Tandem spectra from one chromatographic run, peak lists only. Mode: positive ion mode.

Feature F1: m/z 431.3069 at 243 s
133.063 100
133.100 12
147.116 20
159.116 16
161.133 14
185.130 18
253.198 29
255.208 19
271.206 69
272.210 15
281.225 14
289.214 23
299.237 13
395.293 13

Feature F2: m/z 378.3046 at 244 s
91.052 8
95.054 16
95.074 7
107.085 9
119.063 7
135.119 7
305.293 100
306.294 27
315.276 7
317.289 9
332.303 50
333.311 17
334.325 17
378.307 29

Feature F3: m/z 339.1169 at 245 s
117.032 17
119.047 43
131.047 11
137.059 9
145.027 94
146.033 15
147.043 100
161.059 10
177.056 75
189.053 10
195.079 18
223.073 52
224.079 15
255.100 47

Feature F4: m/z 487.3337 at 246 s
135.115 15
145.098 15
161.131 16
163.113 15
178.049 49
185.133 13
187.146 30
196.059 100
201.161 18
203.143 36
360.142 19
405.307 14
472.304 47
487.333 20

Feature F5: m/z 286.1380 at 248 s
115.053 21
135.043 22
143.048 20
144.051 3
151.098 3
159.043 5
171.043 20
172.046 3
173.058 6
201.054 100
202.057 13

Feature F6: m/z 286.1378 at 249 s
115.053 25
116.056 2
135.043 26
143.048 24
144.052 3
151.098 3
159.043 5
171.043 22
172.046 3
173.059 9
201.054 100
202.057 13
286.142 7

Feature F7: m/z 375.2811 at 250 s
107.083 34
119.085 30
145.099 28
147.116 64
161.131 37
201.166 29
209.128 69
215.180 28
218.129 38
275.178 33
292.202 100
293.191 38
302.185 98
357.277 59

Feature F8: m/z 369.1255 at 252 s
117.032 11
136.051 6
137.059 6
145.027 63
146.031 11
149.059 8
161.059 17
177.053 100
178.056 8
221.060 7
225.090 9
253.084 23
254.090 5
285.112 16

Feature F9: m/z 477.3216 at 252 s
137.129 3
141.065 100
142.068 10
147.116 4
149.099 6
159.116 3
201.165 3
413.234 4
417.312 21
418.322 3
431.244 4
449.263 4
467.281 2
475.305 7

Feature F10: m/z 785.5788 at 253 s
135.116 4
147.115 4
161.132 4
247.169 5
275.201 4
321.259 4
339.268 16
340.270 5
357.279 100
358.281 26
375.290 6
391.112 11
415.283 14
416.284 5

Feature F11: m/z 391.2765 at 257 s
145.100 66
147.115 17
149.131 24
159.116 18
161.131 12
199.147 33
201.163 23
213.162 23
215.178 29
227.179 16
309.257 100
310.260 21
337.251 22
355.262 45

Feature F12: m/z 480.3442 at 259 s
149.095 100
150.099 11
151.078 12
166.098 15
175.110 31
189.129 36
190.129 15
204.083 13
206.100 88
282.274 15
300.293 15
444.330 25
462.350 18
463.345 13

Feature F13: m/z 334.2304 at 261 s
86.095 21
95.083 6
107.048 15
111.082 5
112.074 13
123.041 100
124.048 13
141.111 7
145.065 5
154.121 6
159.118 6
185.135 5
224.197 16
231.131 6

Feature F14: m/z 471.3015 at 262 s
107.085 11
161.135 6
168.101 6
178.049 12
184.071 22
187.152 7
189.120 7
196.064 14
203.183 9
217.098 5
285.239 8
311.237 6
435.266 13
471.306 100

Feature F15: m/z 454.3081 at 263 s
95.085 16
105.067 15
109.099 15
123.040 18
137.059 37
141.064 54
165.090 100
177.085 30
248.238 27
294.242 66
295.247 20
413.261 26
414.263 21
445.218 16

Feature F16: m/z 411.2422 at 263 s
145.098 7
153.080 3
157.100 4
167.090 7
175.108 4
183.121 5
189.129 4
197.132 5
225.163 4
263.155 3
318.278 6
350.303 3
395.294 12
411.248 100

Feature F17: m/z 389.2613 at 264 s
145.100 48
147.116 100
157.100 19
159.116 24
161.132 21
197.131 23
199.147 43
211.146 27
213.163 40
307.242 42
325.251 99
326.254 21
335.236 26
353.246 33

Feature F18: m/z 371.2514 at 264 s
133.100 19
145.026 23
145.101 57
147.116 95
159.114 23
161.132 21
177.057 18
197.133 20
199.148 46
213.163 29
268.263 100
269.265 17
307.240 21
325.254 35

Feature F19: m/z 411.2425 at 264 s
98.983 27
113.059 35
151.074 32
159.111 34
161.134 56
163.112 28
167.091 46
177.094 29
185.127 30
197.128 33
211.145 56
263.162 30
318.274 40
395.302 100

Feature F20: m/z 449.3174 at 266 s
133.101 13
145.100 20
159.115 17
173.132 17
175.145 17
189.163 50
281.225 27
287.202 28
299.238 25
305.212 100
306.214 20
317.248 43
376.190 12
413.302 14

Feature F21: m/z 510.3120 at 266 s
147.115 23
149.132 16
161.132 17
187.149 16
201.162 46
215.178 40
218.082 30
229.194 16
236.092 100
243.174 17
321.257 23
339.266 52
492.308 60
493.315 24

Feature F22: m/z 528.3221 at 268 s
136.038 22
147.115 25
154.050 27
201.161 35
211.148 29
215.179 52
218.079 27
229.161 27
236.092 83
321.256 47
339.267 82
340.272 23
492.311 100
493.315 34

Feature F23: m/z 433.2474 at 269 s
107.086 44
109.097 21
119.085 80
135.079 66
149.131 25
161.128 58
215.182 20
271.206 22
289.217 37
290.215 19
331.222 100
332.231 22
333.236 32
373.237 31

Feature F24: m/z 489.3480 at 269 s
109.102 21
133.100 17
147.115 75
149.096 18
175.146 20
177.162 36
178.047 17
187.147 38
189.162 51
196.059 38
201.163 96
202.164 17
205.158 100
219.175 21

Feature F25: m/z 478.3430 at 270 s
107.085 13
119.085 8
121.100 11
139.049 77
140.050 10
149.093 58
165.090 66
166.091 15
175.110 12
177.092 9
184.072 100
189.126 44
475.306 10
476.318 15

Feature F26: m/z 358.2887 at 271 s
85.027 65
144.101 16
145.102 7
147.097 5
169.067 5
186.221 14
197.188 12
216.194 16
217.201 10
239.883 5
270.185 5
299.220 23
356.352 100
358.290 26

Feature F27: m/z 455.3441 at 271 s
107.084 19
119.084 31
145.101 29
149.128 22
161.131 23
163.147 25
187.148 56
189.165 52
191.178 58
201.165 83
203.176 35
205.157 45
285.241 100
286.247 25

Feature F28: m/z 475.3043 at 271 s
109.100 10
121.038 11
135.112 9
139.049 100
149.095 16
165.090 23
173.129 11
177.161 9
187.150 25
196.060 23
219.142 10
233.151 12
415.290 19
473.323 11

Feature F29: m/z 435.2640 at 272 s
143.082 11
145.101 10
185.131 10
215.177 16
323.173 15
325.159 9
331.219 13
333.235 24
357.238 14
373.237 14
375.253 15
399.319 9
433.257 48
435.268 100

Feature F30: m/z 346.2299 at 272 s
107.047 8
111.045 5
123.043 100
124.045 8
131.085 4
133.065 5
147.043 4
149.059 16
161.065 6
163.077 8
175.075 7
177.087 5
189.089 7
346.234 19

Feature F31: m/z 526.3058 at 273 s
145.100 26
149.132 15
199.147 12
201.161 12
213.162 9
215.178 10
227.178 8
309.257 100
310.260 24
319.243 8
337.252 25
355.263 34
356.264 11
373.271 8

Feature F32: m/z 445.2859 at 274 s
109.063 21
165.127 23
173.095 26
181.120 21
227.142 31
245.153 21
265.158 24
283.168 19
301.179 25
331.225 30
391.262 22
409.273 56
427.283 100
428.285 29

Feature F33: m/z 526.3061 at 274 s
145.100 32
147.117 8
149.131 14
199.147 14
201.162 11
213.164 10
215.178 13
245.153 9
309.257 100
310.260 21
319.239 9
337.251 22
355.262 40
356.264 8

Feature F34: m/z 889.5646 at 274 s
183.135 2
295.206 3
313.215 4
331.226 25
332.229 6
409.272 4
427.283 20
428.288 6
445.294 100
446.298 31
447.300 5

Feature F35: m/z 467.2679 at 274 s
86.101 9
104.105 24
107.086 9
124.998 16
149.134 11
151.073 11
184.072 100
191.106 15
206.083 9
304.300 8
308.260 8
331.225 11
350.302 11
467.274 45

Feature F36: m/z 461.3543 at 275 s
95.084 7
107.086 6
109.100 6
121.097 6
133.100 7
137.092 12
149.092 9
165.090 100
166.093 8
177.166 10
178.164 6
189.123 6
189.160 7
426.318 6

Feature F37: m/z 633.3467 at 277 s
85.025 55
91.053 25
107.084 22
130.087 51
131.084 51
143.084 33
144.100 100
147.120 26
153.037 24
164.034 27
165.089 30
183.064 26
274.107 29
411.253 31

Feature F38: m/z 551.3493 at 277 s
124.076 3
136.087 4
136.111 57
137.112 4
180.101 100
181.105 11
259.180 36
260.182 6
300.183 3
301.188 6
303.169 4
426.270 10
548.295 3
549.295 4

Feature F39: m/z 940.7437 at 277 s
129.100 10
136.073 4
181.096 6
187.107 100
188.110 11
200.138 4
209.093 12
219.111 4
242.189 6
298.136 7
316.150 5
481.280 4
499.287 4
600.296 3

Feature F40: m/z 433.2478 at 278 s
84.079 18
105.068 19
107.084 20
109.102 30
144.102 16
145.099 21
147.114 17
161.135 21
199.145 18
255.211 18
331.223 77
333.244 27
375.254 32
433.253 100

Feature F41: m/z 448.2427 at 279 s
105.071 28
117.069 21
129.068 20
131.083 31
132.009 100
137.059 22
145.101 24
146.027 22
159.112 19
192.031 22
287.196 19
388.228 37
402.249 40
413.304 35

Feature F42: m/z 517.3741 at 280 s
104.104 20
125.002 5
184.072 100
185.075 6
223.170 5
301.089 4
431.247 5
449.255 12
459.322 4
487.375 32
488.379 11
500.316 7
514.348 4
515.368 22

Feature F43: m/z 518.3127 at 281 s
86.094 2
104.106 18
125.001 5
184.072 100
185.075 3
258.110 2
449.254 2
487.374 5
500.315 3

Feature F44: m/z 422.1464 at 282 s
201.080 4
242.108 10
256.124 8
257.132 5
270.139 100
271.143 20
282.140 5
284.155 32
285.159 6
328.144 3
342.161 10
343.168 5
344.176 14
405.326 3

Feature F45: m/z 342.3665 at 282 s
139.106 7
147.116 7
175.110 8
184.205 18
186.221 100
187.222 11
200.201 9
202.216 68
203.216 15
240.232 8
327.328 7
337.216 8

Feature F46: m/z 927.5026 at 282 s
171.112 25
187.107 58
203.139 22
211.144 18
274.086 29
343.142 27
371.135 100
456.230 23
484.222 91
485.221 18
583.292 44
584.297 17
723.346 19
812.401 22

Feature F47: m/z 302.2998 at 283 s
88.071 25
95.083 26
106.067 22
106.084 46
109.103 21
164.025 18
229.042 30
284.293 100
285.305 36

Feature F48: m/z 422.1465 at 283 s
201.081 4
242.108 6
255.115 2
256.123 8
257.130 5
270.139 100
271.143 19
282.139 5
284.155 27
285.158 4
328.144 3
342.159 8
343.163 3
344.175 11

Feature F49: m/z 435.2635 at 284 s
119.084 10
147.044 30
147.116 9
149.131 9
161.095 10
173.130 10
175.151 17
191.180 9
217.199 12
333.235 11
375.246 41
399.322 12
433.252 25
435.268 100

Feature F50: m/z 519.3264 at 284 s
103.040 9
104.107 9
121.101 9
141.063 100
142.068 10
184.074 17
202.014 8
252.270 28
253.274 8
264.267 91
265.271 21
282.276 12
417.314 20
517.356 29

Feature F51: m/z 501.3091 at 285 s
178.136 67
184.075 73
191.146 61
208.060 61
222.131 60
225.113 60
295.150 68
337.259 78
339.216 62
339.342 71
483.304 61
498.254 63
499.289 69
499.339 100

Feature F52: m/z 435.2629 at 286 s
121.099 14
147.111 21
159.115 15
215.179 13
295.155 42
296.160 12
309.168 12
333.240 100
334.241 16
357.239 50
358.243 12
375.248 42
382.317 13
433.257 13

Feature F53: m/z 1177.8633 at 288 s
339.267 6
357.278 100
358.281 25
359.284 3
375.288 16
376.292 4
767.579 2
785.590 11
786.594 6

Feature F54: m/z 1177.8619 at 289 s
339.268 6
357.278 100
358.281 24
359.284 3
375.288 16
376.292 4
785.590 9
786.595 4

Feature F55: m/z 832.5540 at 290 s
155.009 30
173.020 10
216.062 6
229.048 21
269.248 5
299.257 100
300.261 19
357.279 11
367.222 6
379.223 9
422.266 16
423.267 6
440.275 52
441.263 18

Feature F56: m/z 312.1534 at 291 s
103.052 5
112.075 3
131.047 9
138.091 4
141.068 87
142.071 8
169.064 100
170.066 11
197.058 31
198.061 5
199.075 21
200.079 4
227.069 37
228.072 4

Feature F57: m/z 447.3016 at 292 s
133.100 26
145.101 24
159.115 27
173.132 37
187.148 38
279.210 23
297.221 45
315.231 100
316.235 25
333.241 22
411.289 68
412.292 21
429.299 66
430.304 23

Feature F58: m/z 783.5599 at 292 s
195.135 5
221.153 6
334.140 7
337.252 27
338.254 6
339.264 8
355.262 78
356.268 22
357.278 100
358.281 24
373.273 27
374.275 8
393.260 6
395.275 13

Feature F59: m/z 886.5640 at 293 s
155.011 6
216.062 14
268.260 6
299.258 100
300.262 14
379.225 8
415.324 5
422.269 18
423.275 5
435.275 15
437.203 5
440.280 39
441.277 7
447.312 8

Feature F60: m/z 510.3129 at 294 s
107.082 22
137.106 100
159.117 29
161.130 29
175.147 22
177.127 19
201.162 78
215.181 42
236.092 59
321.258 28
339.265 59
475.369 39
492.309 31
493.379 20

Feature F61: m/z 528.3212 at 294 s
135.115 34
145.098 28
147.115 42
161.131 36
175.147 60
177.124 41
201.163 87
215.179 50
218.081 32
236.092 100
321.261 36
339.265 84
492.310 88
493.309 28

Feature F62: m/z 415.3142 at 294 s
133.099 16
145.100 26
147.114 18
159.115 22
161.131 15
199.149 22
213.162 30
215.178 16
227.179 16
254.200 19
255.209 22
287.200 14
397.310 100
398.314 18

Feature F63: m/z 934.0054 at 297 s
171.111 21
183.147 16
187.106 93
274.087 35
341.214 17
343.140 38
371.138 84
372.143 19
456.227 21
484.223 100
485.225 24
597.307 55
598.308 21
737.357 22

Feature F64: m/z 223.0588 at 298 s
115.950 12
151.023 13
169.034 41
190.999 67
191.999 24
195.002 17
198.994 15
207.033 30
208.031 36
209.010 100
210.016 40
211.004 21
214.986 21

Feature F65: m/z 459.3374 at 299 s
109.101 33
119.087 20
149.131 21
177.163 54
187.146 17
189.161 29
203.178 17
219.172 22
228.981 23
299.258 85
419.215 100
435.174 22
453.189 26
459.339 22

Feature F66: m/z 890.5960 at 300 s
155.006 3
216.063 5
268.259 5
299.176 3
299.258 100
300.258 14
301.268 4
379.226 13
397.306 4
415.329 3
422.264 22
423.270 6
440.276 95
441.278 25

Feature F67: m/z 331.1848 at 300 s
173.058 16
187.073 10
191.105 23
197.095 21
203.105 10
215.106 100
216.111 12
217.120 10
225.127 29
229.122 17
243.136 26
267.173 31
285.184 47
286.188 9

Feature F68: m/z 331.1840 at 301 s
173.059 20
191.106 25
197.096 23
203.105 10
205.122 11
215.106 100
216.110 15
217.121 10
225.127 32
229.121 18
243.137 24
267.174 34
285.184 46
286.187 9

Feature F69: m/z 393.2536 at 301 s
173.058 3
197.096 3
215.107 8
225.123 3
243.134 5
267.172 14
285.185 23
286.188 6
307.167 47
308.168 7
309.176 5
353.171 100
354.176 22
371.182 8

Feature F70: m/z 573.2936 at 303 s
98.983 4
155.009 13
173.022 4
239.237 4
261.038 3
313.272 100
314.276 22
315.277 2
335.075 3

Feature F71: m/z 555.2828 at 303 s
95.083 3
98.983 18
109.025 4
109.102 5
142.939 3
145.101 2
155.009 100
165.085 3
239.236 13
240.240 4
313.275 35
314.272 6
317.061 6
537.290 3

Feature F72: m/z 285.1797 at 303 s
129.065 7
169.065 8
173.059 19
183.081 7
197.098 29
200.079 15
201.085 14
211.108 7
215.106 100
225.126 11
229.120 11
243.144 8
267.177 7
285.184 8

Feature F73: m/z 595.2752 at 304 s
121.100 13
176.992 10
257.246 10
265.004 49
282.279 15
283.019 74
313.273 100
314.278 24
357.064 17
415.223 57
416.218 14
433.229 21
434.235 20
595.283 53

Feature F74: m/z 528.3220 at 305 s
135.115 10
147.116 10
161.131 12
201.163 13
211.147 12
215.179 25
218.081 11
229.158 15
236.091 33
321.257 25
339.267 50
340.270 14
492.310 100
493.313 32

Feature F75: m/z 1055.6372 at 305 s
321.258 3
339.267 9
340.270 2
492.310 100
493.313 31
494.317 5
510.320 31
511.324 11
528.330 24
529.335 8

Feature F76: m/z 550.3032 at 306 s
161.132 6
215.177 5
236.091 13
339.269 5
384.218 5
397.263 5
492.309 11
493.319 9
504.279 5
514.291 5
530.252 6
532.304 100
533.307 37
548.269 15

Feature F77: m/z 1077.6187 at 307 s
155.070 3
163.077 3
205.106 2
381.056 2
407.169 2
492.315 3
548.251 6
548.301 19
549.249 2
549.302 14
550.204 3
550.311 100
551.315 35
552.307 4

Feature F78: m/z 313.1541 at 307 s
106.071 5
107.087 9
109.101 9
135.043 100
141.071 11
159.077 9
161.064 8
169.065 19
181.114 6
194.155 5
197.060 9
215.102 8
227.070 6
267.168 10

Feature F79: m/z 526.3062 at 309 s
135.116 17
147.116 24
161.132 18
165.091 20
211.148 25
215.177 31
229.158 34
236.091 44
321.255 29
337.253 16
339.267 64
382.202 17
492.309 100
493.314 25

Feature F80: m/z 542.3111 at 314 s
104.105 22
146.981 23
184.071 6
337.216 2
337.272 13
338.276 3
359.254 2
439.217 3
473.196 4
483.163 3
483.247 100
484.251 26
485.249 4
502.324 4

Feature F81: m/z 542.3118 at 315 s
86.096 2
104.105 35
105.110 4
146.981 24
184.072 7
337.203 3
337.272 20
338.277 4
439.222 3
473.200 3
483.246 100
484.250 30
485.254 4
502.332 3

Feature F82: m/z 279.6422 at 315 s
104.104 37
112.990 21
124.998 28
130.999 14
136.930 27
149.011 16
162.946 26
172.950 19
184.072 100
185.075 15
190.962 54
198.966 29
216.979 41
228.977 26

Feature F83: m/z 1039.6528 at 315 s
104.105 14
184.073 29
483.246 2
502.326 7
520.338 100
521.341 25
522.343 4
542.322 5
543.321 2

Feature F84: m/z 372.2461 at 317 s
85.026 9
103.053 11
107.085 10
117.069 10
123.043 100
131.050 36
137.022 30
145.060 8
147.079 11
149.059 36
157.061 9
163.075 25
175.072 19
201.089 9

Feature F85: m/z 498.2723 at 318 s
98.980 4
109.099 4
144.081 14
155.010 12
173.020 9
179.079 4
184.077 3
239.238 6
313.272 100
314.277 18
325.269 4
326.270 18
337.269 7
393.237 3

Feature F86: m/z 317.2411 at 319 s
81.031 14
105.066 12
107.044 13
117.066 12
129.072 13
131.084 31
145.063 17
147.077 15
157.060 12
171.079 18
187.110 100
188.113 26
199.114 18
209.133 19

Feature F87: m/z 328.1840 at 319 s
103.051 35
131.047 100
132.052 11
135.044 4
135.116 3
152.106 4
161.058 17
167.130 9
168.125 3
187.015 4
197.095 3
227.106 3
229.119 3
235.056 3

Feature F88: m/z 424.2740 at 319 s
109.098 7
135.113 6
155.012 13
165.091 25
174.117 8
187.120 7
252.267 100
253.272 22
269.202 9
270.280 18
271.287 8
349.199 8
407.341 85
408.348 33

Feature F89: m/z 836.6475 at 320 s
113.064 32
141.051 33
173.087 36
240.268 57
313.270 39
349.202 32
375.250 47
379.282 64
383.206 30
474.319 33
501.351 47
543.657 31
582.847 77
724.744 100

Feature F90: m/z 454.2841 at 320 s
95.083 2
97.100 4
98.982 9
109.101 5
155.010 16
168.114 3
203.178 2
239.236 8
257.250 10
258.250 3
282.276 9
313.273 100
314.276 26
315.280 4

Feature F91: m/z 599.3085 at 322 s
95.081 3
98.983 4
121.100 3
135.115 4
155.008 24
173.019 3
247.246 2
261.035 3
265.254 8
317.062 3
335.071 3
339.288 100
340.292 23
341.295 3

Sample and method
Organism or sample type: Homo sapiens and Solanum lycopersicum mixture
Instrument: maXis
Study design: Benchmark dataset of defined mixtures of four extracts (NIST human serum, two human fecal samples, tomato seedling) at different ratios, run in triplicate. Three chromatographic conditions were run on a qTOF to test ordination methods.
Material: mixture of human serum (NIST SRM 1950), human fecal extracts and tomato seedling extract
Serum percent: 0
Extract: 70/30 methanol/water, SPE Oasis HLB
Title: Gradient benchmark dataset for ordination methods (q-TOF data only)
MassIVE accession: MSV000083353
